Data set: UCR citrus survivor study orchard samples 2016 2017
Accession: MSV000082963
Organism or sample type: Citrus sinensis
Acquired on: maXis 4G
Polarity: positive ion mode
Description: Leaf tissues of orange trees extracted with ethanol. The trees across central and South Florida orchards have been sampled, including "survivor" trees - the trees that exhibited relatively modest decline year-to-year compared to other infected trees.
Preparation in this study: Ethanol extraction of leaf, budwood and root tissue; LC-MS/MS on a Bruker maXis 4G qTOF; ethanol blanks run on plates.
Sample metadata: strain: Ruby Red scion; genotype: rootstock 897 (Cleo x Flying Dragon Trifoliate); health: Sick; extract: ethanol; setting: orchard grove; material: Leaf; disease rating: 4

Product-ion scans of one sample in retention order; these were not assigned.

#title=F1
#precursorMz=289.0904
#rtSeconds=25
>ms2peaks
127.0395   100;
289.0891   63;
203.0557   31;
175.0380   15;
122.0247   10;
229.0859   10;
146.0479   10;
245.9664   9;
95.0663   9;
145.0464   8;
156.9760   8;
204.0570   8;
264.0104   8;
81.0336   6;
131.9722   6;
155.0356   6;
185.0426   5;
217.0674   5

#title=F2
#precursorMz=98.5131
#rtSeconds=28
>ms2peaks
87.0048   100;
96.0104   97;
90.9488   34

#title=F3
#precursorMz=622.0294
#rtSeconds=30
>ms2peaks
622.0311   100;
540.0129   15;
245.9388   5;
478.0002   4;
247.9302   4;
274.9429   4;
558.0121   3;
309.9422   3;
331.9519   3;
333.9499   3;
292.9203   3;
411.9679   3;
330.0260   2;
352.9435   2;
290.9380   2;
396.9667   2;
432.9448   2;
541.0024   2

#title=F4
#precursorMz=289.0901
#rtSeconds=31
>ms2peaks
289.0888   100;
229.0902   17;
168.0357   12;
127.0444   11;
200.0838   10;
143.9812   10;
242.0579   9;
255.2319   9;
185.0379   8;
178.9627   7;
245.1337   7;
266.8883   7;
188.9295   6;
251.0052   6;
215.9924   6;
226.8927   6;
230.0857   5;
203.0496   4

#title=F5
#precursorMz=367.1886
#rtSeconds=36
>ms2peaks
367.1835   100;
275.0257   22;
216.9817   18;
160.0768   18;
365.1383   15;
321.0263   14;
153.0459   10;
293.0482   8;
323.1254   8;
221.0423   7;
340.0438   7;
161.0780   6;
162.0844   6;
152.0649   6;
339.0382   6;
251.0654   6;
154.9741   5;
316.8958   5

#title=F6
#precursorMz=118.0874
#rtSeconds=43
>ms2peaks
118.0849   100;
105.5217   15

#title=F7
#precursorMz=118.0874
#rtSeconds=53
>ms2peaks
118.0877   100;
116.9697   18;
117.9626   8;
118.1262   8;
116.9188   5

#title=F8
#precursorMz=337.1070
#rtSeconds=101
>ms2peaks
337.1023   100;
318.0669   11;
156.0098   9;
177.0543   8;
206.9696   8;
304.1230   7;
249.0360   7;
319.2293   7;
149.1024   6;
85.0246   5;
331.2101   5;
117.0372   5;
144.9375   5;
207.0251   5;
234.0769   5;
256.2640   5;
333.9996   4;
335.1716   4

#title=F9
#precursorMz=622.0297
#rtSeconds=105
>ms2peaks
622.0301   100;
177.0567   16;
619.1649   11;
477.9824   10;
540.0118   8;
620.1654   8;
287.9452   6;
329.9656   5;
393.9723   5;
204.9742   5;
274.9305   4;
532.1503   4;
245.9245   4;
180.9796   4;
267.9406   4;
557.2551   4;
248.9149   4;
288.9324   4

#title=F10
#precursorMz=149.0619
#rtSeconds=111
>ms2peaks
149.0611   100;
130.0101   13;
146.0238   10;
124.0526   10

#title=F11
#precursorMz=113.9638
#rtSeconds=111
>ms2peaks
113.9630   100;
90.9481   37

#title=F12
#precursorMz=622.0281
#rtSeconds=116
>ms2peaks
622.0253   100;
367.0824   26;
409.0936   23;
355.0837   16;
607.1628   14;
487.1298   14;
325.0795   10;
393.9671   10;
339.0892   10;
439.1072   10;
505.1330   9;
511.1240   9;
391.0768   8;
540.0040   7;
410.0959   7;
477.9825   7;
451.0998   6;
247.9358   6

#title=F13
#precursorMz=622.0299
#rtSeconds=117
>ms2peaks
622.0303   100;
607.1653   64;
355.0821   32;
487.1294   17;
451.1039   17;
439.1017   15;
409.0943   14;
385.0941   13;
505.1313   13;
367.0846   12;
457.1153   12;
608.1680   12;
337.0718   11;
365.1044   11;
469.1091   11;
356.0853   10;
589.1592   10;
339.0899   9

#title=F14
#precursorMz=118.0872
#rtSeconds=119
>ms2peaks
118.0884   100;
102.0565   10;
97.0007   9

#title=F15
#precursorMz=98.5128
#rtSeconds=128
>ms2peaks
87.0041   100;
96.0114   26;
95.0142   11

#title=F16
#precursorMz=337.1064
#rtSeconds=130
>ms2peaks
337.1054   100;
91.0556   16;
127.0398   14;
194.0414   5;
128.0442   4;
166.0601   4;
147.0265   3;
157.0993   3;
177.0433   3;
99.0312   3;
282.9384   3;
335.2184   3;
92.9748   2;
113.0226   2;
266.0788   2;
304.0695   2;
187.0778   2;
250.0573   2

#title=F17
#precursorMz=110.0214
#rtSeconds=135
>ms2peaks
87.0058   100;
96.0104   88;
105.0141   45;
99.0158   40;
110.0211   39;
95.0105   30;
86.0047   22;
95.9347   18

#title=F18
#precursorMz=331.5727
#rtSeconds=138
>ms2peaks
149.0588   100;
150.0638   41;
216.0246   13;
121.1015   13;
305.1315   12;
215.0125   12;
223.0136   12;
309.9960   11;
319.0430   11;
105.0367   11;
114.9976   11;
115.0373   10;
152.0427   10;
258.0972   10;
320.0718   10;
135.0004   9;
151.0255   9;
113.1287   9

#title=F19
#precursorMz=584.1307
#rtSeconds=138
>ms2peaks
455.0943   100;
467.0987   63;
314.0770   62;
433.1161   58;
313.0691   41;
451.1302   38;
163.0354   35;
379.0726   32;
299.0583   31;
509.2424   30;
287.0622   28;
326.0809   28;
497.1071   27;
438.0932   27;
518.6055   27;
325.0469   26;
435.0575   25;
540.9487   25

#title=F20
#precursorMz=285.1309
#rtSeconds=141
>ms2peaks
285.1311   100;
213.0826   14;
208.0708   13;
222.0554   13;
282.1330   11;
241.0623   10;
175.0390   10;
181.0488   10;
248.1965   10;
139.1105   9;
244.9346   9;
182.0857   8;
198.9911   6;
254.9919   5

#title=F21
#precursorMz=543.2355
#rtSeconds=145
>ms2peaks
543.2346   100;
177.0549   24;
498.4951   17;
507.5001   15;
160.0751   14;
494.1430   8;
145.0284   8;
295.0190   6;
404.4964   5;
433.9020   5;
105.0355   5;
256.0044   5;
313.0790   5;
336.1154   5;
499.0066   5;
161.0810   4;
292.1113   4;
507.8116   4

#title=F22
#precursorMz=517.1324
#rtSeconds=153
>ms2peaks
517.1310   100;
207.0652   15;
147.0458   9;
514.1152   9;
209.0704   6;
514.6253   5;
323.0531   4;
208.0736   3;
505.0785   3;
91.0555   3;
413.1407   3;
99.0438   3;
189.1628   3;
153.0182   3;
175.0241   3;
324.1211   3;
451.1219   3;
474.0681   3

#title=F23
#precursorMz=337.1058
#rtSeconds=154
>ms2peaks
337.1061   100;
328.0866   15;
273.0761   11;
237.0243   8;
177.0596   8;
316.1069   6;
173.0242   6;
323.0206   6;
131.0504   5;
157.0658   5;
258.9722   5;
332.0180   5;
147.0450   5;
117.0696   5;
276.0670   5;
273.0207   4;
198.9653   4;
189.0524   4

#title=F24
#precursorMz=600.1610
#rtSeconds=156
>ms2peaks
273.0750   100;
85.0294   62;
274.0838   54;
597.3461   51;
446.1003   45;
331.0987   39;
600.1622   39;
425.0775   36;
242.9161   34;
207.0669   32;
597.1747   32;
153.0254   31;
182.8998   31;
435.1366   31;
310.0628   30;
241.0850   27;
175.0493   26;
462.0905   26

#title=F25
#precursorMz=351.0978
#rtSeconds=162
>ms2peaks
347.0456   100;
310.0717   99;
328.0815   85;
153.0181   76;
319.0768   64;
271.0593   63;
85.0278   50;
273.0799   45;
129.0563   34;
329.0348   31;
311.0740   30;
274.0825   25;
337.0968   23;
225.0080   19;
246.0484   19;
237.0293   18;
311.0284   17;
207.0027   17

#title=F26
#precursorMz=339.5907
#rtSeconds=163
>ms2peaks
273.0785   100;
328.0774   80;
274.0807   57;
271.0686   51;
227.0207   42;
180.0656   35;
246.0439   35;
99.9801   33;
327.0702   33;
156.9568   32;
328.0495   32;
321.0987   31;
337.1079   31;
244.9767   28;
133.0647   27;
179.0176   27;
261.0170   27;
149.0594   26

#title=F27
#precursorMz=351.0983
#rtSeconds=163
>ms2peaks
310.0687   100;
273.0757   79;
328.0815   73;
319.0771   69;
271.0569   66;
347.0533   49;
85.0309   40;
329.0313   40;
246.0499   35;
153.0181   34;
311.0244   25;
161.0109   24;
318.0674   22;
345.0268   21;
351.0970   19;
219.0175   19;
147.0661   18;
323.1068   18

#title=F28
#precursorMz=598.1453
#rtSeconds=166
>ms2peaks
271.0589   100;
363.0399   27;
345.0286   26;
272.0648   23;
579.1782   18;
327.0206   8;
580.1715   8;
309.0060   7;
129.0548   6;
471.0663   6;
293.0443   6;
343.0824   6;
364.0393   5;
489.0680   5;
273.0724   4

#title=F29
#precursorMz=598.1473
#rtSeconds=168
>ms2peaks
271.0622   100;
345.0312   45;
287.0555   43;
363.0342   29;
327.0159   27;
273.0811   26;
387.0344   22;
207.0498   18;
344.2125   17;
452.4387   14;
85.0270   14;
361.0774   14;
595.1645   14;
404.9981   13;
293.1011   13;
579.1542   13;
175.0409   12;
272.0623   12

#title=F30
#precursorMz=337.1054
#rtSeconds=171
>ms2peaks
337.1050   100;
95.0845   11;
137.0987   6;
306.0193   6;
319.1769   5;
167.0678   5;
212.0844   4;
271.0576   4;
145.9625   4;
267.0536   4;
321.0986   3;
216.8940   3;
307.0980   3;
145.0276   3;
320.9837   3;
288.0615   2;
335.2685   2

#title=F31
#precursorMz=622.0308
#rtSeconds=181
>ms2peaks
622.0280   100;
317.0659   65;
318.0729   20;
207.0645   13;
145.0503   12;
540.0059   11;
302.0412   9;
477.9847   7;
271.0805   6;
103.0381   5;
175.0417   5;
453.6545   5;
393.9792   5;
413.9940   4;
127.0407   4;
204.9613   4;
133.0667   4;
354.9418   4

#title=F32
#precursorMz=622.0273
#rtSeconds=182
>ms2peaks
622.0296   100;
317.0661   27;
540.0079   10;
207.0641   6;
477.9907   5;
318.0757   5;
204.9736   4;
245.9364   4;
265.9408   4;
351.9637   4;
83.0771   3;
93.1090   3;
389.4272   3;
309.9492   3;
85.0295   3;
480.5097   3;
413.9781   3;
127.0306   3

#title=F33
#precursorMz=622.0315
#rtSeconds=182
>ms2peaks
622.0302   100;
317.0651   19;
540.0159   6;
269.9395   5;
287.9467   5;
207.0646   4;
145.0484   4;
596.0724   4;
578.3047   4;
147.0449   4;
331.9573   4;
285.9524   3;
333.9650   3;
349.9635   3;
455.9846   3;
204.9747   3;
487.1471   3;
227.9582   3

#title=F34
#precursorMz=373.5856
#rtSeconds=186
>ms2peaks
273.0752   100;
153.0196   45;
274.0865   14;
161.0159   11;
366.0748   9;
319.0763   8;
347.0537   8;
365.0745   7;
237.0291   7;
203.0267   7;
273.0217   6;
329.0280   5;
147.0414   5;
317.0547   5;
152.9804   5;
173.0091   5;
305.0563   5;
189.0070   4

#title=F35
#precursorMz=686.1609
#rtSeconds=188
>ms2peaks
273.0768   100;
667.1861   70;
153.0213   46;
295.0540   45;
274.0809   24;
227.0501   15;
544.2579   14;
329.0335   14;
499.1119   14;
521.1160   14;
275.0775   14;
105.0209   13;
471.1439   13;
271.0392   12;
177.0560   12;
399.0953   12;
207.0654   11;
668.1946   11

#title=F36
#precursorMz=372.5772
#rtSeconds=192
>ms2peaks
271.0621   100;
272.0647   19;
257.0325   13;
363.0407   12;
207.0228   12;
261.0287   11;
116.9871   11;
309.0750   10;
179.9923   9;
185.0119   9;
229.0179   9;
310.0104   9;
273.9832   8;
153.0201   8;
233.0753   8;
291.0226   8;
171.0312   8;
270.9062   7

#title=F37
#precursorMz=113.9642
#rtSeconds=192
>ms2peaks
90.9493   100;
113.9666   79;
92.9507   47;
96.0102   41;
108.9570   41;
75.0274   40

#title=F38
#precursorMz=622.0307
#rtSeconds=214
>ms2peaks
622.0303   100;
540.0134   11;
619.1847   8;
207.0697   7;
273.0704   6;
243.9442   5;
391.9793   5;
208.9634   5;
287.0518   4;
137.0650   4;
287.0931   4;
250.9110   4;
288.1003   3;
550.2603   3;
135.0775   3;
449.5388   3;
235.0769   3;
258.0657   3

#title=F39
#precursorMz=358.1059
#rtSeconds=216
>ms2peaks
335.0857   100;
317.0814   98;
153.0164   81;
326.0872   70;
253.0598   59;
85.0296   49;
129.0560   38;
287.0913   33;
318.0866   25;
143.0028   23;
163.0726   23;
219.0200   23;
288.0901   22;
308.0754   22;
325.0417   22;
244.0660   18;
338.0968   17;
347.1048   17

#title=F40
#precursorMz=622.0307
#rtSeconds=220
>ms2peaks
622.0281   100;
246.9240   6;
393.9706   4;
540.0020   4;
272.0672   4;
287.9546   4;
207.0699   4;
244.9358   3;
415.9850   3;
455.9860   3;
131.0450   3;
477.9900   3;
613.1959   3;
433.8109   3;
424.1103   3;
351.9668   3;
359.2466   3;
377.1559   3

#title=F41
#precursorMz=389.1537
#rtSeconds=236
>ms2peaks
389.1558   100;
130.0616   30;
325.1336   15;
166.9109   12;
179.1130   9;
123.1169   8;
265.0061   8;
365.1326   8;
258.9333   7;
279.1580   7;
131.0710   7;
127.9629   6;
151.0204   6;
302.1246   6;
364.1403   6;
90.9814   6;
205.1952   6;
340.2141   6

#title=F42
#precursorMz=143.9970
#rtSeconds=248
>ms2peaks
122.0194   100;
84.9598   68;
143.9974   32;
125.9884   25;
102.9717   16;
120.0236   12;
86.0952   8;
120.9814   7;
121.9683   7;
140.0293   6;
125.0266   5;
104.0100   5;
119.9756   4;
140.9992   4;
109.0329   4

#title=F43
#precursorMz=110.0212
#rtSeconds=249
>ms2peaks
96.0086   100;
99.0134   98;
110.0199   78;
86.9923   52;
87.0038   52;
93.1142   52;
95.0138   46;
97.0100   46;
86.9493   41

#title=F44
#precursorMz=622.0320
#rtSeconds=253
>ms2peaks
622.0305   100;
540.0125   12;
415.9799   8;
389.1199   8;
188.9286   6;
187.9917   5;
558.0279   5;
351.9581   4;
611.4758   4;
362.0710   4;
412.0010   4;
461.5341   4;
282.8683   4;
459.8310   4;
352.9198   4;
455.9901   4;
155.1091   4;
289.9478   3

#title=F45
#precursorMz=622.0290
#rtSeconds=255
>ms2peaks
622.0316   100;
331.9600   8;
477.9911   7;
415.9811   6;
309.1653   5;
579.1804   4;
289.9428   4;
540.0016   4;
580.0686   4;
90.9756   4;
337.1198   4;
478.9900   4;
475.9905   3;
413.9809   3;
317.0649   3;
309.9642   3;
370.8850   3;
302.0498   3

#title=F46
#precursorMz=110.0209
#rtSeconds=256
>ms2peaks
87.0044   100;
96.0104   63;
99.0151   28;
88.0244   27;
88.0059   23;
99.9504   23;
77.9958   20;
108.0163   17;
102.0129   13

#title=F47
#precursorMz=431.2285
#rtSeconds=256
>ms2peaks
431.2235   100;
147.0656   26;
111.0396   24;
280.0862   21;
101.0639   21;
363.1627   17;
358.4178   15;
247.1347   13;
95.0799   13;
187.0993   13;
169.0948   12;
170.0923   12;
116.9643   11;
373.1787   10;
236.8194   10;
135.0063   9;
139.0387   9;
341.0718   9

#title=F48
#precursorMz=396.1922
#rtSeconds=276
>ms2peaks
396.1965   100;
132.9888   16;
346.7226   13;
338.6667   12;
212.0929   12;
387.1916   12;
387.6748   12;
283.1400   11;
293.1041   11;
293.8693   11;
247.1140   10;
254.1157   10;
165.1043   9;
90.9778   9;
241.0001   9;
245.0741   8;
337.0907   8;
227.9270   8

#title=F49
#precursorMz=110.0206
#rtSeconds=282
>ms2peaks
98.5131   100;
96.0105   29;
87.0026   15;
99.0199   11;
97.5168   10;
99.5318   7;
89.5054   7;
107.5169   6

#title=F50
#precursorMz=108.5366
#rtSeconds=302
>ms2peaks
87.0050   100;
77.9989   79;
90.9025   42;
96.0107   42;
86.0093   25

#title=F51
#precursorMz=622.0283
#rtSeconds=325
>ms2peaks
622.0341   100;
540.0088   11;
329.9133   9;
409.1666   9;
226.9752   9;
286.1429   7;
308.9994   7;
313.9400   7;
406.9173   6;
585.1860   6;
602.0247   6;
415.9680   6;
411.9400   6;
186.9653   5;
245.9342   5;
247.9292   5;
311.9409   5;
349.9364   5

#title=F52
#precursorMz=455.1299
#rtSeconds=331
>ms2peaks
455.1272   100;
425.0937   45;
440.1172   16;
402.9101   16;
426.0905   13;
441.1131   11;
270.1258   9;
346.8933   8;
410.9054   8;
175.1825   7;
220.1219   7;
247.1494   7;
412.5040   7;
438.9411   7;
231.9166   7;
74.9718   7;
253.1240   6;
360.8588   6

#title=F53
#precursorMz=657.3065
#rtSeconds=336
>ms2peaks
657.3092   100;
413.1802   13;
454.2250   7;
453.2127   5;
209.0805   4;
611.7453   4;
565.5761   4;
585.0212   4;
431.2444   4;
477.2830   4;
587.8275   4;
280.8759   3;
337.1074   3;
566.6927   3;
610.8250   3;
628.8314   3;
540.8001   3;
591.0047   3

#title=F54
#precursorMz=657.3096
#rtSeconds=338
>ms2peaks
657.3126   100;
413.1813   12;
399.7997   10;
149.0100   8;
517.5905   8;
272.1789   7;
618.8452   7;
453.3093   7;
581.2750   7;
615.2817   7;
440.0016   6;
345.0665   6;
570.8480   6;
404.8737   5;
506.7345   5;
227.0861   5;
364.9857   5;
499.0990   5

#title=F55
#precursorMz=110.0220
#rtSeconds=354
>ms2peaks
87.0051   100;
96.0107   40;
77.9988   17;
99.0140   16;
97.0088   13;
105.0139   12;
88.1176   11

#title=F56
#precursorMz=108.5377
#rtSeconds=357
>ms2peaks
87.0054   100;
86.0089   54;
89.0055   54;
100.9438   46

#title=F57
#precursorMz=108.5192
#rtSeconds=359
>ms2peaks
105.0136   100;
87.0033   78;
78.0000   65;
104.0171   48

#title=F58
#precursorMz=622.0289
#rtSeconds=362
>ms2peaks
622.0336   100;
540.0085   20;
247.9365   14;
558.0186   7;
169.0506   7;
477.9852   7;
472.1039   6;
263.9512   6;
445.0927   6;
269.1854   5;
393.9789   5;
413.9886   5;
206.9981   5;
316.9305   5;
254.9308   5;
287.9396   5;
206.9732   4;
583.4253   4

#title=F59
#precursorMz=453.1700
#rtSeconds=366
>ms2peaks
453.1672   100;
451.2232   10;
400.8702   8;
415.2871   7;
421.1429   6;
360.9209   6;
436.3495   6;
212.9420   6;
370.2393   6;
277.0725   5;
435.3404   5;
317.1445   5;
350.8677   4;
388.1719   4;
392.8589   4;
318.9081   4;
448.9359   4;
390.8755   4

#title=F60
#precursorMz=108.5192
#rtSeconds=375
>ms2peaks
96.0085   100;
87.0041   45;
95.0122   39;
104.0169   33

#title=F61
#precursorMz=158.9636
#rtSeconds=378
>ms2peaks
90.9778   100;
141.9597   71;
125.0040   50;
158.9644   26;
113.9678   25;
153.9526   18;
128.9520   16;
114.9726   15;
106.9937   14;
117.9631   13;
131.9761   9;
147.0707   8;
113.0820   7;
133.9752   7;
135.0593   7;
156.0004   7;
140.9542   6;
78.9996   5

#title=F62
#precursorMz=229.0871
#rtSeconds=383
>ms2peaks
229.0905   100;
175.0419   33;
186.9585   16;
147.0452   13;
187.0447   13;
187.0791   12;
159.0452   11;
131.0472   11;
204.9670   10;
105.0251   10;
197.0847   9;
181.9279   9;
189.0519   8;
165.0709   8;
119.9432   7;
166.9611   7;
173.0982   6;
214.0709   6

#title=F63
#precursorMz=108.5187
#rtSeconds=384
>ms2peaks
98.5124   100;
87.0064   17;
96.0106   14;
89.8822   13;
97.5147   8;
102.7760   7

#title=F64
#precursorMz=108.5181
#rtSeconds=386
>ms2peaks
98.5128   100;
87.0051   45;
96.0104   20

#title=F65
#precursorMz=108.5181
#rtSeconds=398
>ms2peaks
96.0094   100;
87.0048   97;
99.0142   21;
86.0068   17;
98.0148   9;
77.9964   7;
95.0110   5;
95.9859   5;
97.0202   4;
105.0070   4

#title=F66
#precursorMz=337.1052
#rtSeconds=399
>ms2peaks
337.1086   100;
160.9229   10;
244.8973   10;
165.0474   8;
183.0195   7;
235.0054   7;
314.0133   7;
224.8934   7;
314.0982   7;
306.9987   6;
121.1035   5;
189.0999   5;
273.0865   5;
331.2137   5;
335.1483   5;
330.9411   4

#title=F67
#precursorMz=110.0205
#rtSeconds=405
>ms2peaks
87.0025   100;
96.0109   46;
77.9996   39;
105.0173   34;
97.0306   33;
86.0069   30;
86.9623   28;
97.0125   25;
99.0097   25;
90.9501   25;
88.0054   23;
88.0247   22;
79.0197   16;
99.9496   14

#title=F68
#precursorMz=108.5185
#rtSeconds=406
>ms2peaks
96.0103   100;
87.0046   86;
99.0030   22;
77.9992   21

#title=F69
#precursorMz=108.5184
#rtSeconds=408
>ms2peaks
96.0112   100;
87.0058   98;
95.9951   63;
98.0148   38

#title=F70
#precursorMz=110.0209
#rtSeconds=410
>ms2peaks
87.0038   100;
96.0102   56;
99.0129   42;
98.0132   34;
110.0195   23;
86.0080   19;
106.0159   16;
107.0141   16;
100.0132   15;
97.0104   12

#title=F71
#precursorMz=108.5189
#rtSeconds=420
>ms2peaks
96.0107   100;
87.0054   69;
95.0093   27

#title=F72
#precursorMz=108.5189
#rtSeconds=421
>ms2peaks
87.0051   100;
96.0121   79;
95.0113   49;
105.0174   44;
90.9457   33;
87.0405   18

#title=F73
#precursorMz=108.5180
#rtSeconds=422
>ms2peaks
98.5128   100;
96.0094   21;
97.5178   12;
95.9437   6;
86.9883   5

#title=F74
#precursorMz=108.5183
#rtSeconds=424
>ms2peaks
87.0048   100;
105.0194   37;
96.0092   32;
90.9448   26;
97.9515   23;
86.0062   20
